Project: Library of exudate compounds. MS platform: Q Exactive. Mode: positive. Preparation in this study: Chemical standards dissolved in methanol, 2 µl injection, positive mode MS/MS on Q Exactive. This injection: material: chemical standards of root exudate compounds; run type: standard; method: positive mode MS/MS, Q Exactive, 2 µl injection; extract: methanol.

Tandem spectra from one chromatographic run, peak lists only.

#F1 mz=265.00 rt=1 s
data <- data.frame(mz = c(196.9660, 223.9773, 237.9930, 241.9880, 256.0036, 265.0040),
  intensity = c(1.66, 37.89, 1.90, 81.25, 26.03, 100.00))

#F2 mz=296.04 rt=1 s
data <- data.frame(mz = c(59.0500, 88.0766, 101.0605, 147.0858, 161.0293, 184.0194, 223.9778, 236.7546, 240.0820, 241.9881, 250.9884, 251.1860, 269.0355, 292.2826),
  intensity = c(2.38, 8.81, 2.46, 2.07, 2.05, 35.67, 5.53, 2.98, 21.75, 5.39, 100.00, 4.36, 55.91, 2.70))

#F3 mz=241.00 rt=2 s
data <- data.frame(mz = c(195.1235, 209.0606, 213.9931, 223.9776, 232.0036),
  intensity = c(9.23, 5.00, 100.00, 52.45, 66.32))

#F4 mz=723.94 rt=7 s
data <- data.frame(mz = c(155.1133, 192.1873, 212.8845, 446.9475, 464.9589, 465.9540, 473.9588, 474.0262, 656.5162, 687.9292, 696.9286),
  intensity = c(2.02, 2.07, 2.37, 8.00, 49.56, 7.84, 100.00, 3.60, 2.44, 3.70, 24.63))

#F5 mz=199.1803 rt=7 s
data <- data.frame(mz = c(69.0709, 74.0974, 83.0862, 100.0764, 111.1175, 175.9858, 182.1542, 199.1812),
  intensity = c(4.99, 100.00, 2.21, 35.28, 11.52, 6.95, 5.23, 92.92))

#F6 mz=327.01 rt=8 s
data <- data.frame(mz = c(98.9849, 174.9927, 251.0010),
  intensity = c(100.00, 54.74, 19.81))

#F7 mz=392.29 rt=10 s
data <- data.frame(mz = c(57.0710, 71.0866, 72.0898, 113.1331, 141.1137, 142.1180, 149.0238, 150.0271, 167.0343, 168.0377, 279.1602),
  intensity = c(9.89, 25.44, 2.85, 3.28, 4.92, 4.70, 100.00, 17.59, 28.10, 5.26, 4.14))

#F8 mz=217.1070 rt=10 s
data <- data.frame(mz = c(89.0607, 101.0602, 111.0447, 129.0551, 155.0708, 162.9259, 173.0815, 174.0844, 199.0971, 217.1069),
  intensity = c(9.27, 2.68, 20.97, 10.80, 38.82, 1.57, 54.10, 2.02, 8.48, 100.00))

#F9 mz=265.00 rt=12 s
data <- data.frame(mz = c(223.9774, 237.9925, 241.9880, 256.0038),
  intensity = c(53.37, 2.40, 100.00, 34.57))

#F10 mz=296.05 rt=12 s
data <- data.frame(mz = c(59.0502, 87.0447, 88.0768, 101.0608, 184.0198, 189.9818, 223.9780, 240.0826, 241.9889, 250.9884, 269.0353),
  intensity = c(5.98, 3.86, 11.99, 3.98, 72.02, 3.44, 13.42, 36.21, 5.61, 100.00, 66.11))

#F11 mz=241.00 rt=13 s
data <- data.frame(mz = c(195.1233, 196.9673, 209.0606, 213.9931, 223.9777, 232.0038),
  intensity = c(7.26, 2.73, 7.18, 100.00, 56.73, 72.28))

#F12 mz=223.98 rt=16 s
data <- data.frame(mz = c(73.0295, 97.9738, 121.1033, 149.0237, 150.0276, 177.0552, 223.9774),
  intensity = c(6.89, 6.20, 6.87, 100.00, 7.51, 51.51, 14.49))

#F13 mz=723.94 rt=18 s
data <- data.frame(mz = c(446.9482, 464.9580, 465.9515, 473.9592, 687.9290, 696.9307),
  intensity = c(6.63, 53.66, 8.53, 100.00, 5.57, 25.46))

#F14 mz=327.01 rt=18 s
data <- data.frame(mz = c(98.9850, 116.9955, 174.9928, 251.0010, 327.0092),
  intensity = c(100.00, 2.13, 56.98, 23.22, 2.30))

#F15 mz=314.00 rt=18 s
data <- data.frame(mz = c(91.0551, 92.0584, 149.0239, 150.0270, 205.0868, 272.9707),
  intensity = c(100.00, 11.40, 52.93, 6.00, 3.19, 44.31))

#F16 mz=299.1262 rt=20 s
data <- data.frame(mz = c(57.0709, 89.0610, 130.9390, 133.0872, 153.0137, 187.0018, 243.0647, 244.0656, 283.1750),
  intensity = c(7.14, 2.80, 43.65, 2.02, 11.15, 100.00, 15.98, 2.10, 3.67))

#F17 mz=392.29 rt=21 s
data <- data.frame(mz = c(57.0710, 71.0866, 72.0899, 113.1331, 141.1138, 142.1185, 149.0239, 150.0273, 167.0345, 168.0381, 279.1600, 280.1635),
  intensity = c(11.42, 23.34, 2.18, 2.93, 6.49, 3.45, 100.00, 16.35, 32.54, 5.53, 4.13, 2.29))

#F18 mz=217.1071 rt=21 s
data <- data.frame(mz = c(69.9698, 74.8956, 83.0503, 89.0606, 101.0605, 102.1401, 111.0447, 121.0303, 129.0552, 130.0325, 147.0654, 155.0707, 173.0815, 199.0977, 201.1133, 217.1068),
  intensity = c(1.60, 1.40, 1.77, 6.74, 3.69, 1.65, 20.07, 1.68, 8.90, 2.60, 2.26, 40.01, 54.20, 8.15, 2.07, 100.00))

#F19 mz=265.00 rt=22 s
data <- data.frame(mz = c(223.9775, 237.9926, 241.9881, 256.0038),
  intensity = c(56.90, 2.10, 100.00, 34.14))

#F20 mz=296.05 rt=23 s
data <- data.frame(mz = c(59.0504, 88.0766, 108.9822, 184.0199, 225.8919, 240.0824, 243.3044, 250.9880, 269.0358),
  intensity = c(4.46, 18.47, 5.87, 100.00, 6.11, 72.41, 5.29, 85.30, 42.75))

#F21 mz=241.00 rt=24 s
data <- data.frame(mz = c(209.0610, 213.9931, 223.9775, 232.0037),
  intensity = c(8.24, 100.00, 50.58, 69.54))

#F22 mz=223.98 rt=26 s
data <- data.frame(mz = c(59.0501, 85.0101, 115.0328, 132.8557, 149.0238, 150.0279, 177.0553, 178.0591, 181.1423),
  intensity = c(5.88, 7.13, 6.90, 7.04, 100.00, 9.46, 59.38, 7.49, 6.73))

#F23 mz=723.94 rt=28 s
data <- data.frame(mz = c(241.9879, 446.9458, 464.9594, 465.9531, 473.9590, 474.0269, 687.9245, 696.9262),
  intensity = c(3.01, 5.43, 48.73, 6.35, 100.00, 3.21, 2.48, 26.32))

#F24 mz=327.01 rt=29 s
data <- data.frame(mz = c(98.9850, 174.9928, 251.0007, 327.0090),
  intensity = c(100.00, 53.71, 23.44, 3.48))

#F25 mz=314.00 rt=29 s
data <- data.frame(mz = c(91.0551, 92.0585, 149.0239, 150.0267, 205.0869, 272.9706),
  intensity = c(100.00, 12.35, 57.52, 8.38, 4.64, 48.32))

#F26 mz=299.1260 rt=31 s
data <- data.frame(mz = c(57.0710, 59.0616, 89.0607, 130.9391, 133.0860, 153.0139, 187.0016, 188.0040, 243.0643, 283.1746),
  intensity = c(6.34, 2.02, 2.78, 34.77, 2.26, 9.22, 100.00, 2.85, 18.16, 7.49))

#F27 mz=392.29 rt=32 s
data <- data.frame(mz = c(57.0710, 71.0866, 72.0898, 113.1333, 141.1141, 142.1178, 149.0239, 150.0272, 167.0344, 168.0379, 279.1609),
  intensity = c(12.59, 21.70, 2.72, 3.25, 5.51, 4.16, 100.00, 19.56, 30.88, 5.27, 3.56))

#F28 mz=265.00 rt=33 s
data <- data.frame(mz = c(196.9668, 223.9775, 237.9937, 241.9881, 256.0038),
  intensity = c(2.13, 58.47, 2.23, 100.00, 34.00))

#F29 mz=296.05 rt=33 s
data <- data.frame(mz = c(50.0775, 59.0502, 88.0766, 94.9990, 128.1476, 128.9415, 132.8629, 184.0198, 224.7418, 231.9582, 240.0822, 250.9889, 269.0355),
  intensity = c(2.57, 5.15, 16.19, 3.20, 4.26, 3.74, 3.83, 100.00, 4.83, 3.93, 53.08, 32.67, 20.69))

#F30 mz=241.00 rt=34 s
data <- data.frame(mz = c(209.0606, 213.9931, 223.9773, 232.0037),
  intensity = c(8.69, 100.00, 61.13, 73.06))
